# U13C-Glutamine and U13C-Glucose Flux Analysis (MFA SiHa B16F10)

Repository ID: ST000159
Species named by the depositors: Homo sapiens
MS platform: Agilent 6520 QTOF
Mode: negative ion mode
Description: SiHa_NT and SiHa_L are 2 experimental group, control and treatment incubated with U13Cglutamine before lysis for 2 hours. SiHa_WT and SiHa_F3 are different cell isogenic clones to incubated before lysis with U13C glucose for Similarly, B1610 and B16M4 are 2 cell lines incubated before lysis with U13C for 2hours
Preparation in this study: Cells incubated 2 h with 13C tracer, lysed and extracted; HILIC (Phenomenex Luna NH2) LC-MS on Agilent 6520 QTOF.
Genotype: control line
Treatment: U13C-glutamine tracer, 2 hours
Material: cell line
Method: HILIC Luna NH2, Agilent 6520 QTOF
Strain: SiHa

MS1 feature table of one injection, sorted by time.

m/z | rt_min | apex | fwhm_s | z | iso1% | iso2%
330.899 | 21.08 | 1.3e3 | 29 | - | - | -
157.123 | 21.08 | 1.2e3 | 96 | - | - | -
473.287 | 21.10 | 8.9e2 | 70 | - | - | -
134.970 | 21.12 | 1.5e3 | 40 | - | - | -
176.982 | 21.12 | 1.2e3 | 9 | - | - | -
134.934 | 21.12 | 1.0e3 | 45 | - | - | -
212.912 | 21.13 | 2.4e3 | 52 | - | - | -
177.038 | 21.13 | 1.2e3 | 14 | - | - | -
364.886 | 21.13 | 1.2e3 | 19 | - | - | -
308.838 | 21.15 | 1.5e3 | 81 | - | - | -
146.030 | 21.15 | 9.5e2 | 14 | - | - | -
344.031 | 21.15 | 9.5e2 | 44 | - | - | -
159.890 | 21.15 | 9.0e2 | 11 | - | - | -
259.920 | 21.17 | 1.3e3 | 50 | - | - | -
271.881 | 21.17 | 1.1e3 | 15 | - | - | -
230.859 | 21.18 | 1.2e3 | 45 | - | - | -
348.852 | 21.18 | 9.1e2 | 20 | - | - | -
285.093 | 21.20 | 1.0e3 | 8 | - | - | -
193.056 | 21.20 | 1.0e3 | 27 | - | - | -
152.932 | 21.22 | 1.0e3 | 23 | - | - | -
257.925 | 21.23 | 1.6e3 | 16 | - | - | -
473.846 | 21.23 | 1.2e3 | 27 | - | - | -
312.981 | 21.23 | 1.1e3 | 11 | - | - | -
177.897 | 21.23 | 1.0e3 | 29 | - | - | -
312.897 | 21.25 | 2.0e3 | 68 | - | - | -
416.269 | 21.25 | 1.3e3 | 123 | - | - | -
364.891 | 21.25 | 1.2e3 | 54 | - | - | -
204.913 | 21.25 | 1.0e3 | 32 | - | - | -
253.019 | 21.28 | 1.5e3 | 7 | - | - | -
191.022 | 21.28 | 1.2e3 | 14 | - | - | -
214.914 | 21.32 | 3.0e3 | 41 | - | - | -
415.871 | 21.32 | 9.1e2 | 16 | - | - | -
236.863 | 21.33 | 1.0e3 | 15 | - | - | -
275.880 | 21.33 | 1.0e3 | 35 | - | - | -
176.924 | 21.35 | 2.3e3 | 8 | - | - | -
390.252 | 21.35 | 1.0e3 | 86 | - | - | -
432.266 | 21.35 | 1.0e3 | 6 | - | - | -
288.910 | 21.37 | 1.6e3 | 46 | - | - | -
374.852 | 21.37 | 1.2e3 | 29 | - | - | -
351.860 | 21.38 | 1.4e3 | 30 | - | - | -
254.900 | 21.38 | 1.2e3 | 13 | - | - | -
264.008 | 21.38 | 1.2e3 | 42 | - | - | -
581.919 | 21.40 | 1.6e3 | 25 | - | - | -
459.308 | 21.40 | 1.1e3 | 38 | - | - | -
176.978 | 21.42 | 1.3e3 | 10 | - | - | -
249.019 | 21.43 | 1.2e3 | 9 | - | - | -
193.052 | 21.43 | 1.1e3 | 11 | - | - | -
271.473 | 21.43 | 1.1e3 | 18 | - | - | -
479.969 | 21.43 | 9.5e2 | 20 | - | - | -
559.938 | 21.45 | 2.0e3 | 24 | 1 | 22 | -
330.898 | 21.45 | 1.4e3 | 18 | - | - | -
463.990 | 21.47 | 1.7e3 | 26 | - | - | -
265.003 | 21.48 | 9.7e2 | 9 | - | - | -
330.847 | 21.50 | 1.2e3 | 13 | - | - | -
177.039 | 21.50 | 1.1e3 | 7 | - | - | -
150.942 | 21.52 | 1.8e3 | 14 | - | - | -
339.894 | 21.52 | 9.1e2 | 16 | - | - | -
288.911 | 21.53 | 1.5e3 | 39 | - | - | -
248.973 | 21.53 | 1.2e3 | 8 | - | - | -
428.837 | 21.53 | 1.1e3 | 100 | - | - | -
434.293 | 21.53 | 9.8e2 | 40 | - | - | -
612.780 | 21.53 | 8.9e2 | 17 | - | - | -
308.835 | 21.55 | 1.1e3 | 34 | - | - | -
455.831 | 21.57 | 9.6e2 | 21 | - | - | -
273.884 | 21.58 | 1.8e3 | 7 | - | - | -
285.047 | 21.58 | 1.3e3 | 19 | - | - | -
134.934 | 21.58 | 1.1e3 | 45 | - | - | -
134.971 | 21.62 | 1.5e3 | 24 | - | - | -
254.898 | 21.62 | 1.4e3 | 8 | - | - | -
254.955 | 21.62 | 1.1e3 | 43 | - | - | -
358.876 | 21.62 | 9.2e2 | 14 | - | - | -
415.875 | 21.63 | 1.2e3 | 21 | - | - | -
475.302 | 21.63 | 1.2e3 | 84 | - | - | -
283.264 | 21.67 | 2.4e3 | 4 | - | - | -
208.934 | 21.67 | 2.2e3 | 173 | - | - | -
374.854 | 21.67 | 1.4e3 | 11 | - | - | -
204.911 | 21.67 | 1.0e3 | 20 | - | - | -
176.976 | 21.68 | 1.3e3 | 9 | - | - | -
265.006 | 21.68 | 9.5e2 | 5 | - | - | -
150.943 | 21.72 | 1.8e3 | 4 | - | - | -
253.019 | 21.72 | 1.2e3 | 12 | - | - | -
439.878 | 21.73 | 1.4e3 | 26 | - | - | -
230.862 | 21.73 | 9.8e2 | 7 | - | - | -
330.995 | 21.73 | 9.1e2 | 68 | - | - | -
196.992 | 21.75 | 1.1e3 | 21 | - | - | -
176.923 | 21.77 | 2.4e3 | 13 | - | - | -
605.996 | 21.77 | 2.3e3 | 4 | - | - | -
177.032 | 21.77 | 1.1e3 | 11 | - | - | -
248.971 | 21.78 | 1.4e3 | 21 | - | - | -
415.870 | 21.80 | 1.6e3 | 19 | - | - | -
233.041 | 21.80 | 1.3e3 | 18 | - | - | -
265.001 | 21.80 | 1.0e3 | 16 | - | - | -
214.913 | 21.82 | 3.0e3 | 115 | - | - | -
358.873 | 21.82 | 9.2e2 | 11 | - | - | -
312.896 | 21.83 | 2.4e3 | 30 | - | - | -
248.868 | 21.83 | 1.6e3 | 12 | - | - | -
348.859 | 21.83 | 1.1e3 | 23 | - | - | -
308.079 | 21.85 | 2.0e3 | 36 | 1 | 35 | -
230.860 | 21.90 | 1.1e3 | 38 | - | - | -
550.188 | 21.90 | 1.0e3 | 25 | - | - | -
